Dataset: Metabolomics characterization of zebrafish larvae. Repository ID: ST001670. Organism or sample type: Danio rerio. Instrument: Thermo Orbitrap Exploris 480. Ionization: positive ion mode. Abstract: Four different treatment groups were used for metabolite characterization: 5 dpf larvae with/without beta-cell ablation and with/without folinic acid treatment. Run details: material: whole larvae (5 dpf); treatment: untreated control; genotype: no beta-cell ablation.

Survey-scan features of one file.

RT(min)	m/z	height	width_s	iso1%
7.44	129.066	7.2e4	3	-
7.44	248.124	7.1e4	3	-
7.44	563.922	7.0e4	5	-
7.44	195.122	6.5e4	13	-
7.45	245.113	6.2e5	3	-
7.45	255.134	5.8e5	3	-
7.45	261.037	5.7e5	5	-
7.45	242.122	5.3e5	3	-
7.45	319.100	5.2e5	3	-
7.45	384.129	5.2e5	5	-
7.45	320.157	4.9e5	3	-
7.45	248.088	4.1e5	3	-
7.45	131.069	3.9e5	6	-
7.45	627.950	3.6e5	3	-
7.45	262.104	3.5e5	5	-
7.45	219.005	3.5e5	3	-
7.45	186.016	3.4e5	3	-
7.45	218.984	3.1e5	3	-
7.45	522.019	3.1e5	3	-
7.45	249.047	2.8e5	5	-
7.45	275.160	2.7e5	5	-
7.45	123.055	2.2e5	6	-
7.45	237.016	2.0e5	3	-
7.45	273.037	2.0e5	3	-
7.45	161.038	1.9e5	3	-
7.45	275.935	1.8e5	3	-
7.45	231.098	1.8e5	6	-
7.45	279.065	1.8e5	3	-
7.45	329.014	1.8e5	3	-
7.45	146.064	1.7e5	7	-
7.45	425.177	1.6e5	3	-
7.45	191.093	1.5e5	3	-
7.45	163.098	1.5e5	6	-
7.45	694.170	1.4e5	3	-
7.45	689.158	1.2e5	3	-
7.45	338.076	1.1e5	3	-
7.45	241.118	1.1e5	3	-
7.45	167.048	1.1e5	4	-
7.45	288.154	9.7e4	3	-
7.45	78.067	9.3e4	6	-
7.45	768.032	8.3e4	3	-
7.45	177.958	8.0e4	7	-
7.45	244.093	7.8e4	3	-
7.46	111.079	1.5e5	3	-
7.46	126.022	1.3e5	4	-
7.46	125.090	1.2e5	3	-
7.46	137.082	1.1e5	3	-
7.46	128.118	9.8e4	6	-
7.46	99.068	8.2e4	4	-
7.46	149.082	7.4e4	6	-
7.47	176.128	4.7e5	5	-
7.47	316.150	2.6e5	5	-
7.47	489.115	1.9e5	5	-
7.47	346.586	1.3e5	3	-
7.47	274.125	1.0e5	5	-
7.47	106.086	7.9e4	3	-
7.47	146.118	7.1e4	3	-
7.47	92.016	7.1e4	5	-
7.48	179.093	3.1e5	6	-
7.48	197.103	2.0e5	5	-
7.48	193.082	1.7e5	4	-
7.48	196.119	1.7e5	7	-
7.48	202.108	8.6e4	5	-
7.48	75.055	7.5e4	7	-
7.49	502.003	6.5e5	7	12
7.49	225.016	4.5e5	5	-
7.49	278.064	4.1e5	5	-
7.49	146.081	4.0e5	7	-
7.49	231.036	3.8e5	5	-
7.49	218.059	3.3e5	4	-
7.49	284.084	2.8e5	5	-
7.49	495.999	2.6e5	4	-
7.49	287.064	2.5e5	5	-
7.49	221.037	2.5e5	6	-
7.49	158.129	2.3e5	10	-
7.49	164.093	2.3e5	6	-
7.49	447.068	2.3e5	3	-
7.49	513.027	2.0e5	7	-
7.49	267.057	1.7e5	5	-
7.49	207.005	1.5e5	5	-
7.49	127.039	1.2e5	4	-
7.49	221.077	9.5e4	5	-
7.49	213.025	9.0e4	6	-
7.49	332.193	7.5e4	3	-
7.49	133.059	7.2e4	4	-
7.49	447.112	7.2e4	8	-
7.49	201.033	7.0e4	3	-
7.49	285.119	7.0e4	9	-
7.50	637.203	4.1e5	5	-
7.50	307.083	3.6e5	3	25
7.50	214.099	2.8e5	5	-
7.50	625.181	2.6e5	5	-
7.50	320.108	2.3e5	4	-
7.50	319.606	1.1e5	5	-
7.50	257.054	1.0e5	7	-
7.50	350.085	1.0e5	4	-
7.50	313.596	9.7e4	4	-
7.50	636.199	9.3e4	5	-
7.50	354.092	8.4e4	4	-
7.50	360.080	7.1e4	5	-
